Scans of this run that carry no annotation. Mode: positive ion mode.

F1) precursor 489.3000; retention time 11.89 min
376.1966 ... 4%
377.2222 ... 11%
431.3035 ... 4%
432.2502 ... 30%
433.2558 ... 100%

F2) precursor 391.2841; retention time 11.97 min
113.0658 ... 36%
148.9584 ... 98%
166.9506 ... 17%
261.0855 ... 23%
279.1027 ... 100%
279.8934 ... 3%
346.2557 ... 2%
373.3633 ... 6%

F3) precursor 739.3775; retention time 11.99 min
237.0418 ... 20%
253.0814 ... 16%
483.1990 ... 15%
490.2323 ... 17%
499.3453 ... 22%
529.2809 ... 20%
531.3116 ... 39%
551.3718 ... 25%
552.3385 ... 16%
554.5952 ... 43%
567.5867 ... 18%
598.5538 ... 23%
627.4363 ... 18%
638.2430 ... 15%
641.5489 ... 31%
647.5302 ... 21%
655.5701 ... 26%
657.4827 ... 20%
658.6014 ... 31%
676.7582 ... 24%
677.5909 ... 15%
683.2179 ... 43%
694.5692 ... 44%
704.6135 ... 18%
709.6974 ... 32%
721.7467 ... 39%
722.5200 ... 100%
739.3754 ... 57%

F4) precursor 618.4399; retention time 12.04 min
130.9601 ... 9%
131.9784 ... 29%
291.2430 ... 11%
335.2350 ... 10%
447.3435 ... 9%
477.4416 ... 7%
485.4641 ... 9%
488.3441 ... 11%
508.1105 ... 7%
519.3403 ... 20%
520.4077 ... 7%
521.4363 ... 9%
529.5094 ... 11%
536.8809 ... 8%
545.2686 ... 15%
546.4881 ... 21%
555.3741 ... 48%
558.4358 ... 13%
559.4133 ... 21%
560.3568 ... 100%
562.3956 ... 7%
563.2557 ... 8%
573.2983 ... 100%
574.1673 ... 10%
582.2205 ... 12%
583.1168 ... 7%
600.4338 ... 54%
601.4006 ... 57%

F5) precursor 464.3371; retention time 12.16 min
105.0963 ... 2%
121.1633 ... 2%
133.0564 ... 2%
135.0778 ... 2%
145.0241 ... 3%
159.0446 ... 2%
173.0688 ... 2%
187.1262 ... 2%
213.1053 ... 2%
217.2302 ... 2%
243.1420 ... 11%
257.1993 ... 2%
267.2397 ... 3%
285.1688 ... 1%
297.1676 ... 5%
298.1468 ... 7%
303.1650 ... 2%
383.2631 ... 1%
387.3249 ... 4%
401.2531 ... 3%
405.2304 ... 2%
408.1115 ... 32%
409.1688 ... 4%
419.2000 ... 14%
433.1013 ... 3%
446.1238 ... 9%
447.1158 ... 29%
464.3408 ... 100%

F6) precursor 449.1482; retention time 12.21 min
242.9695 ... 23%
285.1368 ... 3%
313.2999 ... 25%
337.0875 ... 4%
393.0654 ... 100%
394.1228 ... 3%
417.2061 ... 7%
431.3993 ... 6%
432.8683 ... 3%

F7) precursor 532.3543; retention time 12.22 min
319.1089 ... 4%
375.1723 ... 100%
431.2346 ... 81%
487.2973 ... 27%
532.3551 ... 5%

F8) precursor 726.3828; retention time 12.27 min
233.2760 ... 27%
269.2322 ... 37%
445.2794 ... 21%
540.2865 ... 23%
541.4101 ... 73%
544.2634 ... 22%
549.4927 ... 24%
595.4418 ... 22%
603.5669 ... 19%
604.2872 ... 19%
628.8748 ... 23%
645.1328 ... 41%
652.2581 ... 39%
663.4460 ... 37%
664.2114 ... 27%
665.9872 ... 30%
671.9580 ... 18%
678.9994 ... 22%
680.1278 ... 25%
681.1375 ... 41%
681.8992 ... 19%
685.1515 ... 29%
690.3257 ... 21%
694.3016 ... 22%
696.4779 ... 31%
708.5149 ... 100%
709.4058 ... 61%
724.5016 ... 44%

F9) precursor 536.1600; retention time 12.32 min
128.1719 ... 5%
149.0448 ... 53%
167.0546 ... 8%
169.8706 ... 7%
221.0853 ... 15%
223.0624 ... 8%
239.0932 ... 6%
249.0888 ... 7%
263.0281 ... 6%
281.0508 ... 79%
299.0618 ... 100%
329.8787 ... 7%
344.9748 ... 18%
352.1322 ... 6%
359.0297 ... 11%
376.8202 ... 7%
415.0370 ... 60%
435.2473 ... 16%
491.3130 ... 10%

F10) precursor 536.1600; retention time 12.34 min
281.0080 ... 23%
433.2866 ... 3%
434.2700 ... 5%
435.3376 ... 3%
489.3058 ... 7%
490.3148 ... 33%
491.2997 ... 21%
503.1143 ... 34%
519.1238 ... 100%

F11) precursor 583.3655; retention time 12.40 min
225.1386 ... 11%
285.1866 ... 16%
312.1518 ... 12%
380.2844 ... 13%
409.1993 ... 16%
410.3535 ... 15%
481.2815 ... 21%
482.4342 ... 20%
484.4634 ... 11%
485.2918 ... 16%
503.2376 ... 11%
506.8134 ... 14%
510.2941 ... 16%
517.5722 ... 14%
520.4871 ... 50%
521.6943 ... 17%
525.3864 ... 100%
526.6514 ... 17%
528.1997 ... 16%
538.4492 ... 41%
543.3951 ... 12%
550.3721 ... 17%
553.2990 ... 11%
561.3787 ... 12%
565.3568 ... 100%
566.2261 ... 57%
567.3379 ... 12%
574.3642 ... 12%

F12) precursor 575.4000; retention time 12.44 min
177.0027 ... 7%
265.3073 ... 7%
319.2902 ... 8%
336.1382 ... 7%
357.2595 ... 14%
403.3788 ... 8%
405.4048 ... 9%
432.3176 ... 13%
443.3068 ... 5%
450.4088 ... 5%
458.3696 ... 6%
471.1538 ... 100%
472.2469 ... 5%
487.3505 ... 16%
488.4105 ... 71%
489.5336 ... 11%
502.2307 ... 9%
512.4368 ... 8%
517.6919 ... 7%
519.2292 ... 6%
529.1681 ... 5%
530.4451 ... 94%
532.7001 ... 11%
533.4513 ... 15%
539.2803 ... 12%
543.3258 ... 15%
547.6913 ... 5%
557.4323 ... 70%

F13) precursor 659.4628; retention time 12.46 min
195.1378 ... 11%
359.3911 ... 13%
361.3700 ... 12%
481.2497 ... 41%
482.2039 ... 34%
502.2257 ... 10%
539.0904 ... 13%
541.2834 ... 19%
543.3414 ... 14%
545.4372 ... 23%
553.5425 ... 10%
554.3391 ... 22%
555.3339 ... 62%
561.5788 ... 12%
572.5909 ... 17%
586.3374 ... 22%
587.3939 ... 26%
596.5316 ... 10%
597.4618 ... 17%
599.3661 ... 27%
600.3381 ... 25%
601.3781 ... 69%
602.3578 ... 31%
614.5073 ... 31%
623.9280 ... 10%
641.6348 ... 72%
642.5760 ... 38%
659.4548 ... 100%

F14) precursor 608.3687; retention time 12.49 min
223.0219 ... 12%
255.2062 ... 14%
423.3258 ... 26%
452.3307 ... 15%
465.1798 ... 17%
466.5317 ... 14%
478.4626 ... 21%
503.0723 ... 15%
505.4202 ... 18%
507.2835 ... 55%
509.2450 ... 13%
510.3902 ... 44%
527.1104 ... 24%
531.2386 ... 12%
532.6453 ... 19%
534.2559 ... 34%
535.2906 ... 40%
545.3290 ... 13%
546.8622 ... 100%
548.3566 ... 71%
550.3387 ... 22%
552.4888 ... 23%
553.3837 ... 37%
563.4642 ... 58%
572.3616 ... 29%
590.3490 ... 100%
591.4254 ... 79%
592.2169 ... 12%

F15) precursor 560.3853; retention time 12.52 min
339.3594 ... 4%
375.2640 ... 5%
382.1266 ... 2%
390.1241 ... 2%
420.4731 ... 4%
431.3062 ... 7%
434.2676 ... 8%
450.4146 ... 2%
462.4975 ... 12%
480.5579 ... 8%
485.2748 ... 4%
487.4605 ... 100%
490.5027 ... 2%
500.4230 ... 27%
502.3599 ... 24%
505.4009 ... 3%
515.4985 ... 7%
518.3641 ... 16%
530.4708 ... 7%
542.4124 ... 25%
543.3373 ... 9%

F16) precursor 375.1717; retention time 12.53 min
263.0467 ... 50%
319.1094 ... 100%
375.1722 ... 52%

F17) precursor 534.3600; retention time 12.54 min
320.1144 ... 3%
321.1125 ... 2%
375.1722 ... 15%
376.1750 ... 81%
377.1780 ... 95%
431.2349 ... 6%
432.2372 ... 42%
433.2401 ... 100%
488.2993 ... 6%
489.3030 ... 40%
534.3630 ... 8%

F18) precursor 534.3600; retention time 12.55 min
432.2874 ... 12%
433.2468 ... 18%
487.5746 ... 3%
488.3922 ... 33%
489.3105 ... 100%
490.0748 ... 5%

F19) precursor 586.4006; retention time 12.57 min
409.3395 ... 2%
431.3268 ... 13%
440.3274 ... 2%
487.2840 ... 100%
488.3000 ... 7%
505.4719 ... 5%
523.3966 ... 11%
526.2894 ... 19%
527.0507 ... 2%
540.8799 ... 2%
541.5052 ... 6%
544.2679 ... 6%
545.2926 ... 23%
563.2682 ... 2%
568.2479 ... 9%
569.3942 ... 28%

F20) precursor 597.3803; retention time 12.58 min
247.0952 ... 11%
256.2018 ... 10%
314.1872 ... 13%
394.0078 ... 10%
449.2126 ... 100%
454.1912 ... 11%
455.3744 ... 9%
476.3604 ... 9%
482.3672 ... 13%
494.4288 ... 23%
495.4641 ... 15%
498.4364 ... 12%
499.2211 ... 20%
509.2967 ... 11%
512.2933 ... 9%
515.4335 ... 9%
521.6950 ... 12%
534.4131 ... 29%
537.7920 ... 21%
541.3210 ... 14%
552.2549 ... 62%
553.2849 ... 33%
556.3593 ... 10%
561.6543 ... 17%
562.8375 ... 11%
579.4419 ... 98%
580.2803 ... 15%
588.7311 ... 15%

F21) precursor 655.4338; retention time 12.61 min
470.4643 ... 6%
543.1859 ... 6%
545.4009 ... 22%
592.3419 ... 2%
597.3151 ... 11%
599.2639 ... 100%
600.2390 ... 14%
610.3531 ... 3%
637.4633 ... 5%
638.3792 ... 2%

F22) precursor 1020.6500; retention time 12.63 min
462.3816 ... 11%
475.3741 ... 16%
533.3979 ... 7%
534.2994 ... 7%
621.4573 ... 17%
628.1305 ... 15%
679.3091 ... 16%
693.0107 ... 12%
704.5193 ... 9%
784.3916 ... 11%
808.6879 ... 12%
817.1462 ... 9%
845.6825 ... 15%
880.1663 ... 34%
903.6118 ... 18%
918.7565 ... 23%
933.4680 ... 24%
936.7661 ... 11%
956.6353 ... 20%
957.7930 ... 29%
961.6285 ... 10%
964.7787 ... 20%
985.1440 ... 26%
990.9949 ... 43%
1002.7502 ... 100%

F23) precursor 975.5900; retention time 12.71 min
319.0814 ... 13%
374.4412 ... 4%
375.4065 ... 18%
376.1520 ... 52%
377.3014 ... 5%
431.3236 ... 32%
432.3737 ... 48%
433.4146 ... 16%
434.4326 ... 4%
457.3171 ... 5%
470.2137 ... 7%
487.3989 ... 13%
488.4063 ... 100%
489.4774 ... 17%
490.2101 ... 5%
502.5255 ... 8%
529.3781 ... 8%
624.5397 ... 7%
847.1692 ... 4%
854.4904 ... 15%
863.6666 ... 6%
871.6677 ... 6%
872.6852 ... 4%
915.7317 ... 4%
919.1254 ... 14%
920.1887 ... 13%
955.5210 ... 18%
957.9779 ... 21%

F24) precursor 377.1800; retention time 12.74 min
119.0851 ... 3%
263.0465 ... 22%
264.0500 ... 81%
265.0522 ... 100%
319.1069 ... 3%
320.1129 ... 27%
321.1151 ... 77%
377.1798 ... 13%

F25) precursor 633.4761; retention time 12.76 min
120.0153 ... 2%
128.1069 ... 4%
158.8961 ... 2%
182.0997 ... 3%
189.8723 ... 3%
223.7580 ... 2%
253.0147 ... 2%
347.0390 ... 2%
425.1133 ... 6%
426.1157 ... 11%
481.1698 ... 6%
482.1783 ... 16%
488.1613 ... 18%
490.0457 ... 3%
506.1719 ... 4%
519.1884 ... 3%
527.1851 ... 4%
531.2034 ... 16%
538.1760 ... 2%
541.8890 ... 2%
543.2148 ... 13%
545.2377 ... 7%
555.1967 ... 5%
561.2271 ... 44%
570.2125 ... 14%
588.2751 ... 100%

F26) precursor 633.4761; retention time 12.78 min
481.2415 ... 3%
482.1989 ... 10%
535.2930 ... 3%
570.2693 ... 4%
575.5185 ... 3%
587.5880 ... 4%
588.2794 ... 100%
589.3625 ... 11%
602.5447 ... 3%
615.2952 ... 17%
616.2771 ... 4%
617.3630 ... 10%

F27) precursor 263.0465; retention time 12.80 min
81.0240 ... 2%
95.1038 ... 8%
115.1095 ... 4%
133.1245 ... 6%
135.0945 ... 4%
139.0424 ... 2%
149.1065 ... 12%
151.0135 ... 7%
152.0776 ... 5%
169.1453 ... 7%
175.2250 ... 4%
179.0064 ... 3%
187.0164 ... 10%
203.2031 ... 13%
203.8577 ... 4%
205.1629 ... 5%
217.2025 ... 4%
220.9418 ... 6%
221.9603 ... 12%
231.0684 ... 3%
235.2881 ... 3%
245.2294 ... 100%

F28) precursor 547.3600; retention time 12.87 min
362.2980 ... 3%
405.3692 ... 10%
484.3321 ... 2%
487.3019 ... 3%
488.4228 ... 4%
489.3313 ... 5%
501.1114 ... 4%
502.2538 ... 100%
528.6854 ... 4%
529.3489 ... 17%
530.4023 ... 47%
538.6905 ... 9%

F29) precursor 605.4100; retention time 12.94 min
265.2777 ... 5%
267.2926 ... 3%
542.3541 ... 2%
545.3039 ... 3%
546.3860 ... 18%
547.3629 ... 100%
560.4501 ... 8%
587.5817 ... 3%
588.3767 ... 4%

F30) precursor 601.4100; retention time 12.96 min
170.0043 ... 8%
225.1747 ... 9%
228.1855 ... 8%
339.2967 ... 8%
381.0141 ... 10%
405.3792 ... 20%
409.3850 ... 8%
414.1372 ... 9%
415.2721 ... 10%
434.2560 ... 8%
440.4933 ... 8%
451.1005 ... 81%
452.2223 ... 100%
460.4506 ... 16%
502.1815 ... 16%
503.4765 ... 11%
516.4111 ... 36%
517.5991 ... 9%
520.5092 ... 11%
538.4890 ... 17%
541.1623 ... 10%
543.3433 ... 8%
555.3778 ... 14%
556.2553 ... 56%
565.6780 ... 16%
566.4276 ... 12%
583.4056 ... 53%
584.3236 ... 27%

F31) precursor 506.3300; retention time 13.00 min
194.9672 ... 4%
415.3448 ... 2%
443.3143 ... 3%
461.2303 ... 17%
462.2755 ... 2%
488.2734 ... 12%
489.2976 ... 100%
490.2368 ... 3%

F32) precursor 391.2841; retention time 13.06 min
113.0651 ... 38%
148.9287 ... 98%
166.9644 ... 23%
260.1176 ... 3%
261.0464 ... 25%
279.0743 ... 100%
331.1192 ... 2%
373.1886 ... 10%

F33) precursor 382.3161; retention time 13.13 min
103.0008 ... 100%
119.0461 ... 2%
175.0686 ... 49%
248.8969 ... 2%
268.0617 ... 2%
322.2304 ... 3%
324.1856 ... 2%
326.2933 ... 2%
336.3366 ... 6%
337.2168 ... 61%
338.0805 ... 2%
340.1292 ... 3%
346.2548 ... 2%
364.2578 ... 25%
365.1265 ... 8%

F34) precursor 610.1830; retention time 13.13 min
147.0654 ... 4%
149.0448 ... 46%
167.0553 ... 11%
221.0841 ... 56%
225.0428 ... 8%
239.0946 ... 29%
266.9985 ... 17%
268.9796 ... 5%
281.0512 ... 33%
283.0266 ... 2%
285.0096 ... 100%
299.0618 ... 41%
326.9651 ... 5%
339.0375 ... 3%
341.0195 ... 3%
344.9760 ... 14%
355.0697 ... 95%
359.0268 ... 3%
400.9845 ... 30%
415.0356 ... 6%
418.9946 ... 16%
425.3232 ... 2%

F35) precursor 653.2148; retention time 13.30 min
185.2114 ... 11%
199.2157 ... 13%
239.1585 ... 7%
341.4241 ... 8%
367.2125 ... 8%
369.2917 ... 14%
452.4043 ... 13%
467.5470 ... 12%
468.4599 ... 100%
479.5134 ... 11%
487.7253 ... 9%
541.5538 ... 8%
555.3381 ... 15%
562.5277 ... 8%
563.3866 ... 30%
572.6336 ... 12%
577.2366 ... 23%
590.5536 ... 18%
593.6284 ... 13%
595.5634 ... 19%
607.9556 ... 14%
608.6017 ... 19%
618.3579 ... 10%
621.3268 ... 11%
634.7465 ... 24%
635.4600 ... 72%
636.3253 ... 18%
644.3193 ... 8%

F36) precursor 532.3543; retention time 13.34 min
319.1094 ... 4%
375.1720 ... 100%
431.2345 ... 77%
487.2968 ... 26%
532.3547 ... 5%

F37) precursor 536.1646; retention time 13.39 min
147.0657 ... 4%
149.0448 ... 61%
167.0553 ... 12%
221.0840 ... 13%
223.0633 ... 11%
225.0425 ... 4%
239.0947 ... 5%
281.0511 ... 83%
299.0617 ... 100%
326.9654 ... 6%
341.0178 ... 11%
344.9760 ... 22%
355.0702 ... 3%
359.0284 ... 16%
415.0365 ... 47%
503.1072 ... 2%

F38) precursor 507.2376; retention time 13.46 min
110.0363 ... 27%
155.0097 ... 36%
184.0736 ... 100%
189.0441 ... 28%
208.0368 ... 27%
215.9568 ... 25%
233.0327 ... 28%
266.8062 ... 27%
297.1252 ... 67%
330.2117 ... 29%
358.3719 ... 29%
415.8033 ... 27%
434.7885 ... 29%
439.8351 ... 31%

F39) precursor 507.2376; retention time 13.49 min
139.0531 ... 5%
166.9919 ... 4%
177.0533 ... 4%
181.1967 ... 5%
184.1788 ... 5%
194.9807 ... 8%
221.0195 ... 4%
249.1429 ... 8%
253.1389 ... 7%
297.1344 ... 7%
350.1769 ... 5%
365.2999 ... 7%
414.8601 ... 4%
421.3521 ... 36%
434.3169 ... 4%
445.2833 ... 34%
448.1735 ... 11%
450.2276 ... 15%
453.2574 ... 40%
461.9163 ... 7%
463.2524 ... 100%
472.3631 ... 11%
489.4132 ... 14%
490.3314 ... 34%
491.3676 ... 22%
492.1266 ... 8%
497.0194 ... 4%
498.2888 ... 4%

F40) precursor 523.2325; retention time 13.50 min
195.0599 ... 16%
196.0202 ... 8%
211.2572 ... 11%
302.2225 ... 8%
317.1442 ... 16%
342.2709 ... 14%
388.3228 ... 18%
410.1404 ... 19%
420.9368 ... 8%
425.0997 ... 8%
443.3359 ... 17%
449.4163 ... 16%
450.1677 ... 40%
459.3941 ... 18%
460.3735 ... 29%
463.1688 ... 50%
465.2423 ... 89%
477.3795 ... 32%
478.3043 ... 32%
480.2076 ... 13%
481.2343 ... 11%
481.9658 ... 9%
487.0366 ... 13%
487.9042 ... 21%
504.3729 ... 78%
505.3631 ... 100%
506.2574 ... 17%
514.6225 ... 10%

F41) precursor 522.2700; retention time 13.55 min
125.0985 ... 5%
155.0742 ... 5%
184.0151 ... 18%
307.0210 ... 5%
337.2982 ... 23%
379.2911 ... 5%
392.2849 ... 10%
421.3706 ... 6%
440.2405 ... 5%
441.2675 ... 11%
448.0661 ... 8%
449.1281 ... 100%
459.3337 ... 21%
460.2700 ... 8%
461.3299 ... 6%
462.3756 ... 21%
463.3868 ... 6%
464.8787 ... 5%
474.8492 ... 6%
477.3016 ... 33%
478.0919 ... 11%
486.1681 ... 8%
489.5290 ... 5%
503.2242 ... 14%
504.3433 ... 82%
505.3067 ... 31%
506.1931 ... 5%
513.8621 ... 7%

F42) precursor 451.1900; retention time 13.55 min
97.0051 ... 8%
117.0099 ... 100%
118.0133 ... 31%
119.0141 ... 18%
147.0204 ... 40%
148.0239 ... 16%
149.0249 ... 11%
149.0355 ... 9%
150.0392 ... 4%
159.0205 ... 4%
165.0310 ... 21%
166.0343 ... 8%
167.0356 ... 8%
179.0462 ... 8%
180.0495 ... 4%
213.0076 ... 7%
214.0105 ... 5%
215.0115 ... 6%
243.0180 ... 25%
244.0215 ... 19%
245.0224 ... 26%
331.1305 ... 3%
355.1933 ... 6%
362.0977 ... 3%
363.1011 ... 9%
395.0996 ... 5%
419.1644 ... 12%
451.1896 ... 3%

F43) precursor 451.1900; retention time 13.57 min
147.0260 ... 11%
148.0089 ... 5%
148.9935 ... 4%
165.0581 ... 3%
212.9668 ... 3%
215.0356 ... 2%
242.9537 ... 92%
243.9472 ... 75%
244.9435 ... 100%
355.1964 ... 2%
363.1228 ... 3%
391.1861 ... 3%
395.0708 ... 7%
406.2938 ... 4%
417.1704 ... 3%
418.0882 ... 4%
419.1449 ... 66%
421.2990 ... 2%
433.2582 ... 11%

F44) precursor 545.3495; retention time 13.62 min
148.9811 ... 25%
184.1041 ... 48%
232.0940 ... 21%
266.1061 ... 19%
275.2611 ... 43%
286.2378 ... 19%
305.3753 ... 23%
306.9841 ... 20%
310.2300 ... 32%
339.0103 ... 36%
343.6721 ... 29%
391.2766 ... 36%
410.2437 ... 30%
435.4156 ... 16%
437.3519 ... 38%
442.7049 ... 22%
447.3085 ... 49%
464.0186 ... 29%
465.3599 ... 25%
478.8584 ... 19%
482.3639 ... 55%
485.4162 ... 49%
487.0763 ... 37%
504.2288 ... 19%
513.3528 ... 26%
526.0035 ... 51%
527.0432 ... 37%
528.0328 ... 100%

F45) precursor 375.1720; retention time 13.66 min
263.0467 ... 50%
319.1094 ... 100%
375.1721 ... 52%

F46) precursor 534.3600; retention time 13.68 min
263.0356 ... 2%
319.0989 ... 2%
375.1726 ... 7%
376.1757 ... 35%
377.1782 ... 48%
431.2335 ... 3%
432.2375 ... 44%
433.2404 ... 100%
474.8721 ... 3%
488.2989 ... 14%
489.3033 ... 74%
534.3609 ... 34%

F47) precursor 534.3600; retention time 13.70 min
431.2635 ... 3%
432.2658 ... 12%
433.2631 ... 20%
487.5377 ... 4%
488.3585 ... 37%
489.3094 ... 100%
489.9532 ... 5%

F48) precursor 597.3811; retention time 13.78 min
315.2255 ... 28%
353.1852 ... 27%
355.1616 ... 29%
411.1804 ... 51%
433.2368 ... 24%
438.3638 ... 37%
456.4395 ... 30%
465.2817 ... 44%
471.2371 ... 31%
476.3373 ... 25%
504.7139 ... 48%
516.2148 ... 36%
521.3517 ... 23%
534.2886 ... 70%
537.2316 ... 30%
538.1293 ... 44%
539.0208 ... 60%
541.2130 ... 52%
551.8221 ... 100%
552.5401 ... 95%
553.3572 ... 54%
565.3878 ... 53%
567.0779 ... 26%
568.2625 ... 37%
578.7236 ... 43%
579.4390 ... 100%
580.3113 ... 28%
581.2839 ... 31%

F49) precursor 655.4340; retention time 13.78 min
95.0861 ... 2%
175.0155 ... 3%
181.0257 ... 7%
227.0466 ... 2%
283.1094 ... 7%
313.1197 ... 22%
369.1825 ... 42%
487.1270 ... 12%
543.1904 ... 100%
599.2523 ... 96%

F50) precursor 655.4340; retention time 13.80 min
369.2585 ... 2%
543.1688 ... 12%
545.3971 ... 5%
599.2886 ... 100%
600.2796 ... 10%

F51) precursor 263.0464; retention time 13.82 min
95.0550 ... 5%
121.1286 ... 6%
135.0154 ... 5%
146.9540 ... 3%
161.1421 ... 2%
163.0952 ... 8%
183.1000 ... 14%
189.2443 ... 17%
200.1172 ... 5%
203.1222 ... 16%
206.0821 ... 6%
207.2095 ... 5%
221.0425 ... 7%
245.2135 ... 100%
260.9906 ... 3%

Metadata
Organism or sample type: Mus musculus
MS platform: LTQ Orbitrap Velos
Sample: method: lipidomics LC-MS/MS positive mode, LTQ Orbitrap Velos; material: lung; time: 7 days
Project: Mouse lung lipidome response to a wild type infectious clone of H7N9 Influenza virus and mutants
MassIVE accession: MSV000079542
